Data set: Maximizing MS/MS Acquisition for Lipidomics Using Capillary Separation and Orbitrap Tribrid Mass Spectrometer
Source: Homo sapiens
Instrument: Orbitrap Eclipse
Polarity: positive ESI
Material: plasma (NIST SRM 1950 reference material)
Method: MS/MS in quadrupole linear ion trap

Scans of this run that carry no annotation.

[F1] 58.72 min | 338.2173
(58.9470,13%)  (69.0130,24%)  (83.0730,12%)  (101.0950,100%)  (104.9640,12%)  (111.0430,17%)  (124.9990,11%)  (228.2680,14%)  (233.9841,12%)  (321.1360,14%)

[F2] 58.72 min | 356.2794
(56.9780,16%)  (73.0660,53%)  (73.9970,20%)  (91.0830,62%)  (92.0850,26%)  (249.1360,7%)  (269.8980,14%)  (284.9280,22%)  (285.2730,12%)  (285.9500,100%)

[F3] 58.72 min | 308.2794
(56.9571,15%)  (59.0140,100%)  (98.8740,3%)  (117.1040,5%)  (120.9470,4%)  (122.9920,4%)  (159.0980,3%)  (291.2031,3%)

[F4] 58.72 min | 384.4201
(56.9940,41%)  (59.0081,100%)  (117.0430,20%)  (125.0801,13%)  (165.9861,11%)  (174.9611,14%)  (193.1721,11%)  (212.8030,12%)  (334.8371,32%)  (338.0161,31%)

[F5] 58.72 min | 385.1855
(73.0230,22%)  (148.9990,30%)  (167.0170,26%)  (221.1320,34%)  (222.1561,40%)  (225.0040,100%)  (226.0101,89%)  (239.0680,39%)  (240.0390,46%)  (244.9770,29%)

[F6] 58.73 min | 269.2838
(54.9181,30%)  (56.9690,9%)  (80.9870,5%)  (83.0900,3%)  (98.9700,100%)

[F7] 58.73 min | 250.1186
(56.9171,29%)  (81.0800,36%)  (99.1330,32%)  (100.9950,55%)  (119.1390,25%)  (162.0520,25%)  (193.9690,34%)  (206.1320,19%)  (221.8801,24%)  (232.0520,100%)

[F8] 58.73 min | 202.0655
(61.8960,3%)  (85.0290,4%)  (102.0900,6%)  (114.0500,20%)  (115.0710,27%)  (146.0821,6%)  (160.1131,4%)  (174.0810,5%)  (183.9780,6%)  (202.0680,100%)

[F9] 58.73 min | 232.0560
(54.9070,27%)  (96.9880,19%)  (99.0420,31%)  (104.9600,39%)  (132.8891,25%)  (150.0710,47%)  (176.0190,31%)  (193.8541,21%)  (204.0360,100%)  (214.0580,22%)

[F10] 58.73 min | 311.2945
(56.9820,10%)  (69.0450,5%)  (72.9780,19%)  (91.0940,20%)  (133.1740,4%)  (221.0201,71%)  (225.1050,42%)  (226.7930,4%)  (239.0830,100%)  (292.9850,3%)

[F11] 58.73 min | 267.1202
(56.9711,80%)  (84.9390,83%)  (95.0200,47%)  (98.9610,100%)  (109.1120,35%)  (159.0860,40%)  (189.0390,38%)  (244.0120,46%)  (248.8860,71%)  (249.1960,35%)

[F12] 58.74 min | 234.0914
(54.9040,12%)  (83.0890,15%)  (89.0090,10%)  (101.0920,24%)  (111.0511,37%)  (129.0130,42%)  (154.9740,63%)  (172.9301,100%)  (199.0970,14%)  (217.1270,98%)

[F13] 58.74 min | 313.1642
(54.8991,55%)  (57.0150,4%)  (79.0790,4%)  (81.0390,30%)  (91.0031,100%)  (92.0981,56%)  (99.0500,6%)  (148.9691,43%)  (149.9830,30%)  (225.0891,70%)

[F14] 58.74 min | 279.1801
(57.0431,57%)  (73.0300,100%)  (83.1150,33%)  (91.0420,55%)  (95.0320,35%)  (123.1140,35%)  (225.0190,39%)  (264.9320,79%)  (266.7700,80%)  (267.1201,64%)

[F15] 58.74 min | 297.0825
(54.9911,46%)  (71.0621,19%)  (83.0390,16%)  (91.0300,11%)  (95.1090,19%)  (226.7900,12%)  (229.1050,16%)  (268.8511,11%)  (281.0180,100%)  (282.9240,48%)

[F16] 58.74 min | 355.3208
(57.0841,3%)  (72.9811,79%)  (85.0200,5%)  (91.0191,63%)  (268.9271,15%)  (285.0140,100%)

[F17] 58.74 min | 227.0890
(54.9330,100%)  (57.0120,3%)  (72.9830,18%)  (83.0461,50%)  (209.1260,6%)

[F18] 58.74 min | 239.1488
(59.0370,11%)  (72.9700,21%)  (82.9760,16%)  (89.0220,10%)  (91.0361,16%)  (92.0990,14%)  (132.9370,12%)  (182.9600,11%)  (212.1281,12%)  (222.0850,100%)

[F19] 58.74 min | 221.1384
(57.0240,4%)  (73.0871,96%)  (75.0160,4%)  (91.0680,100%)  (95.0691,8%)  (105.1180,4%)  (161.1230,7%)  (179.0531,4%)

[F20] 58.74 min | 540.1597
(223.9821,59%)  (299.1030,68%)  (300.0010,45%)  (301.0570,100%)  (302.2631,44%)  (418.8500,59%)  (419.1530,40%)  (495.0871,38%)  (508.4401,38%)  (522.0320,51%)

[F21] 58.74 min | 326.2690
(94.9880,10%)  (98.9771,100%)  (153.0310,23%)  (171.0400,5%)  (174.8930,12%)  (228.1391,5%)  (229.0090,7%)  (233.1001,27%)  (251.0580,14%)  (309.1400,5%)

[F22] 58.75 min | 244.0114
(54.9481,73%)  (72.9820,31%)  (83.0840,100%)  (84.9181,15%)  (111.9450,16%)  (129.8820,11%)  (131.9901,9%)  (159.9160,48%)  (216.0310,21%)  (226.2051,6%)

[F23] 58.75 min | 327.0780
(72.9760,10%)  (90.9890,11%)  (98.9790,36%)  (221.1880,100%)  (224.8870,13%)  (225.2290,20%)  (238.8930,71%)  (239.2381,47%)  (240.2090,8%)  (300.0951,8%)

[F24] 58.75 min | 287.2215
(54.9210,14%)  (57.0150,15%)  (69.0800,35%)  (80.9740,12%)  (99.0540,100%)  (111.1460,35%)  (161.0460,20%)  (161.8900,27%)  (217.9270,25%)  (269.0691,19%)

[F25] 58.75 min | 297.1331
(54.9090,37%)  (56.9740,28%)  (72.9540,21%)  (80.9681,14%)  (90.9710,27%)  (97.0590,15%)  (225.0311,27%)  (227.0090,100%)  (229.0491,20%)  (282.9710,24%)

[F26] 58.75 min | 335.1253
(85.0741,62%)  (98.1350,56%)  (99.0540,67%)  (121.9880,68%)  (149.1261,100%)  (149.9131,80%)  (150.9760,67%)  (209.2120,58%)  (226.0891,99%)  (317.7321,62%)

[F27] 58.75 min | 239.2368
(56.9410,23%)  (73.0220,45%)  (88.9060,33%)  (91.0790,53%)  (95.0470,16%)  (104.9970,34%)  (109.0460,10%)  (123.0780,13%)  (132.9520,10%)  (221.0160,100%)

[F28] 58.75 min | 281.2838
(56.9030,85%)  (69.0731,49%)  (72.9300,93%)  (81.0260,31%)  (91.0020,88%)  (149.9370,40%)  (150.9940,44%)  (206.9851,34%)  (265.0310,39%)  (266.9920,100%)

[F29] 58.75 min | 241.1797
(54.9830,69%)  (56.9350,82%)  (69.0370,63%)  (82.9941,51%)  (95.0540,40%)  (96.9250,32%)  (105.0750,37%)  (109.0990,33%)  (197.1701,30%)  (223.0610,100%)

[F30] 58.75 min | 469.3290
(129.1540,72%)  (142.0350,63%)  (210.1460,92%)  (245.1080,77%)  (249.2500,52%)  (283.7420,72%)  (406.9750,59%)  (451.2890,100%)  (452.2931,76%)  (461.1081,75%)

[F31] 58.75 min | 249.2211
(57.0341,24%)  (58.9391,24%)  (80.9511,15%)  (109.0991,18%)  (118.0020,45%)  (123.1121,21%)  (160.1590,14%)  (161.0810,100%)  (193.0830,79%)  (230.9251,15%)

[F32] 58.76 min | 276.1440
(95.0371,18%)  (98.9920,100%)  (134.9861,32%)  (138.9981,18%)  (187.2101,20%)  (203.9270,76%)  (221.8890,29%)  (222.2431,34%)  (234.0480,16%)  (257.8550,16%)

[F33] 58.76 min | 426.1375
(57.0211,9%)  (71.0691,15%)  (121.1261,12%)  (139.1270,30%)  (185.0681,28%)  (203.1250,100%)

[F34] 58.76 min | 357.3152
(56.9530,22%)  (72.9220,100%)  (74.9940,17%)  (91.1170,77%)  (92.9970,19%)  (99.0270,21%)  (141.9521,15%)  (283.0350,20%)  (286.7680,42%)  (287.1100,92%)

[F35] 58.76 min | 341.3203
(54.9471,17%)  (57.0070,4%)  (71.0230,4%)  (72.9970,51%)  (80.9950,5%)  (91.1011,50%)  (98.9631,100%)  (269.2730,4%)  (305.1400,3%)  (325.1220,15%)

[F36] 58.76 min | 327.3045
(56.8980,9%)  (67.0260,6%)  (85.0520,10%)  (98.9680,100%)  (152.9740,24%)  (174.9431,13%)  (215.0190,8%)  (228.9710,7%)  (232.9680,36%)  (251.0571,14%)

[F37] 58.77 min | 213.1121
(55.0220,50%)  (57.0070,48%)  (69.0240,100%)  (97.0211,27%)  (98.9980,86%)  (111.0410,22%)  (126.0821,35%)  (141.0840,34%)  (156.9950,29%)  (185.1600,28%)

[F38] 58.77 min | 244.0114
(69.0500,55%)  (96.9910,21%)  (114.0020,18%)  (115.1500,100%)  (131.9881,12%)  (141.1310,13%)  (161.8201,65%)  (163.9480,12%)  (218.0810,21%)  (223.0290,12%)

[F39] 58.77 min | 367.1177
(56.9100,13%)  (58.9791,18%)  (197.2051,8%)  (226.0681,57%)  (238.9570,6%)  (243.9400,100%)  (261.8590,11%)  (330.8570,7%)  (349.0400,8%)  (349.4101,6%)

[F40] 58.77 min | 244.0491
(54.9891,78%)  (72.9890,24%)  (83.0571,100%)  (84.9301,13%)  (111.9501,11%)  (129.9220,10%)  (132.0231,11%)  (157.9091,10%)  (159.9550,48%)  (215.9550,28%)

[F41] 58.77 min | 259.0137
(54.9421,48%)  (56.9061,56%)  (83.0950,41%)  (99.0270,69%)  (100.9990,67%)  (111.0230,63%)  (128.9471,58%)  (158.9691,100%)  (174.9431,47%)  (215.1080,79%)

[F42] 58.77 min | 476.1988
(148.9860,86%)  (167.0160,66%)  (223.1500,79%)  (224.1730,79%)  (226.9831,100%)  (240.0710,60%)  (296.0401,63%)  (300.1400,88%)  (301.1610,77%)  (372.1980,70%)

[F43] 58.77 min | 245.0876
(54.9921,25%)  (83.1001,18%)  (99.0780,29%)  (144.9361,47%)  (160.9480,72%)  (163.0270,100%)  (204.0621,35%)  (216.8950,27%)  (219.0061,21%)  (222.0390,40%)

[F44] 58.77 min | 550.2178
(221.0031,35%)  (222.2160,37%)  (222.9881,55%)  (225.0240,42%)  (239.0230,78%)  (240.2260,49%)  (241.0780,100%)  (300.0481,48%)  (301.0440,33%)  (372.1570,47%)

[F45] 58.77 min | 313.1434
(54.9580,51%)  (71.0930,33%)  (80.9890,34%)  (91.0790,83%)  (121.0770,44%)  (139.1420,100%)  (149.0540,65%)  (203.1570,88%)  (225.0860,31%)  (226.1210,66%)

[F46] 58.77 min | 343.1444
(56.9830,17%)  (72.9821,80%)  (91.0310,95%)  (98.9180,16%)  (100.9510,22%)  (105.0570,72%)  (163.0340,100%)  (220.0510,60%)  (325.2820,17%)  (326.8410,40%)

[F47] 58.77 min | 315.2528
(54.8910,35%)  (56.9160,100%)  (70.9431,37%)  (91.0090,36%)  (140.0370,47%)  (150.9730,35%)  (204.0711,51%)  (216.0931,48%)  (227.0170,54%)  (260.0910,34%)

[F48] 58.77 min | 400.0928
(56.9740,52%)  (70.9990,45%)  (82.9900,28%)  (84.9980,40%)  (88.0151,61%)  (101.0380,44%)  (102.0201,35%)  (128.9840,31%)  (199.0360,100%)  (259.0800,38%)

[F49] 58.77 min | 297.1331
(54.8931,32%)  (56.9900,37%)  (87.0240,25%)  (90.9601,38%)  (99.0370,53%)  (225.9181,63%)  (226.7711,38%)  (227.1790,35%)  (227.9760,100%)  (284.2951,34%)

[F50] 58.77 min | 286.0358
(54.9130,24%)  (57.0510,19%)  (62.9190,20%)  (69.0510,39%)  (99.0350,100%)  (111.0840,57%)  (160.9730,15%)  (161.9110,38%)  (246.0610,18%)  (269.0930,28%)

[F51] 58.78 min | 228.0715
(54.9540,100%)  (55.9450,61%)  (56.9580,27%)  (59.8891,28%)  (73.0260,36%)  (83.0270,49%)  (84.0331,55%)  (88.0040,29%)  (95.0690,15%)  (200.0511,25%)

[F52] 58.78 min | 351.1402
(56.9260,10%)  (81.0271,9%)  (101.0540,100%)  (110.9150,9%)  (133.1470,11%)  (228.0120,30%)  (241.0591,10%)  (249.0890,10%)  (263.1490,11%)  (333.1660,10%)

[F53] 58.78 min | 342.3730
(56.8920,46%)  (69.0100,19%)  (73.0790,28%)  (83.0251,14%)  (85.0500,32%)  (99.0340,100%)  (100.0331,49%)  (109.1441,15%)  (210.0700,15%)  (326.1240,25%)

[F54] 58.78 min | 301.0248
(57.0200,19%)  (111.0770,20%)  (159.1000,18%)  (210.9330,18%)  (215.1000,27%)  (241.9471,100%)  (254.8980,27%)  (259.2331,22%)  (259.7380,16%)  (283.0571,43%)

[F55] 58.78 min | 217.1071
(77.0471,16%)  (95.1060,100%)  (105.0880,17%)  (121.0311,3%)  (140.9220,33%)  (161.1261,3%)  (203.1120,4%)

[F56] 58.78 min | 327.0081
(73.0231,8%)  (91.0540,7%)  (98.9601,26%)  (154.1090,10%)  (221.1360,65%)  (225.0300,26%)  (234.0490,16%)  (239.0030,100%)  (251.9810,7%)  (310.1930,10%)

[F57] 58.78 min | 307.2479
(58.9370,12%)  (71.0261,11%)  (99.0510,29%)  (107.0360,10%)  (109.1200,16%)  (110.9311,18%)  (120.9850,100%)  (212.7840,22%)  (213.1570,26%)  (289.1230,21%)

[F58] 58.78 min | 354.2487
(56.9370,13%)  (58.9380,38%)  (87.0140,100%)  (88.0950,19%)  (103.1071,26%)  (105.0410,12%)  (225.0860,12%)  (308.0590,17%)  (336.2390,16%)  (337.2331,12%)

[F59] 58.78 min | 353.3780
(68.9910,45%)  (83.0361,13%)  (85.1061,38%)  (99.0340,100%)  (100.1161,42%)  (109.1440,14%)  (139.0790,15%)  (230.2050,16%)  (299.1890,13%)  (335.0940,27%)

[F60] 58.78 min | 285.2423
(54.9330,37%)  (56.9790,79%)  (88.0530,72%)  (99.1010,88%)  (142.0460,87%)  (142.9060,52%)  (144.0011,89%)  (159.8421,79%)  (216.0491,47%)  (268.9930,100%)
